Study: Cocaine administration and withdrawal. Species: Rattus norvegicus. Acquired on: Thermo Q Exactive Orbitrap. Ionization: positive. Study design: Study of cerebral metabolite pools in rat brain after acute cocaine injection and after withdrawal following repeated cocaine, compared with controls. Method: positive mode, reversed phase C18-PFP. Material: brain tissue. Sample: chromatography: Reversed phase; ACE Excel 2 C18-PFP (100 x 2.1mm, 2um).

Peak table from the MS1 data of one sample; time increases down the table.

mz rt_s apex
557.6 351 3.8e4
663.4 351 3.6e4
466.8 351 3.4e4
641.5 351 3.4e4
882.7 351 3.3e4
676.5 351 3.3e4
589.4 351 3.3e4
551.5 351 3.3e4
708.5 351 3.1e4
452.4 351 3.1e4
601.3 351 3.0e4
384.5 351 2.8e4
766.3 351 2.7e4
903.7 351 2.7e4
804.6 351 2.6e4
867.6 351 2.5e4
580.4 351 2.5e4
790.1 351 2.5e4
375.0 351 6.9e4
599.6 351 6.6e4
405.5 351 5.8e4
284.4 351 5.5e4
809.7 351 4.4e4
365.3 351 4.2e4
672.6 351 4.1e4
129.2 351 4.1e4
593.4 351 4.0e4
552.3 351 3.4e4
447.4 351 3.3e4
597.3 351 3.3e4
830.8 351 3.2e4
210.2 351 3.1e4
700.3 351 3.0e4
806.7 351 3.0e4
662.2 351 3.0e4
581.4 351 3.0e4
901.5 351 2.9e4
795.2 351 2.6e4
765.6 351 2.6e4
465.1 351 2.6e4
914.7 351 2.5e4
654.2 351 2.5e4
682.3 351 2.5e4
471.4 351 2.5e4
876.6 351 2.5e4
815.7 352 7.3e4
416.8 352 7.3e4
396.8 352 5.5e4
907.9 352 5.0e4
406.3 352 4.9e4
758.5 352 4.6e4
355.3 352 3.3e4
350.3 352 3.3e4
466.3 352 3.1e4
880.5 352 2.8e4
702.2 352 2.5e4
96.8 352 8.8e4
416.2 352 3.9e4
908.3 352 3.1e4
385.2 352 3.1e4
697.5 352 2.9e4
793.4 352 2.8e4
268.3 352 2.7e4
668.5 352 2.5e4
794.3 352 2.5e4
619.6 353 7.3e4
643.3 353 3.9e4
736.4 353 3.6e4
665.5 353 2.9e4
890.0 353 2.6e4
371.1 353 1.1e5
614.1 353 1.0e5
780.5 353 7.3e4
615.4 353 6.8e4
603.4 353 6.3e4
627.2 353 6.1e4
621.3 353 5.9e4
881.7 353 4.8e4
283.2 353 4.7e4
629.3 353 4.6e4
935.8 353 4.6e4
591.3 353 4.5e4
905.7 353 4.4e4
373.1 353 4.3e4
723.4 353 4.2e4
407.4 353 3.9e4
623.3 353 3.9e4
592.4 353 3.5e4
401.2 353 3.4e4
631.4 353 3.4e4
493.4 353 3.3e4
728.4 353 3.2e4
887.7 353 3.1e4
826.5 353 3.0e4
729.6 353 2.9e4
934.9 353 2.8e4
587.5 353 2.7e4
808.3 353 2.6e4
473.4 353 2.5e4
932.3 353 2.5e4
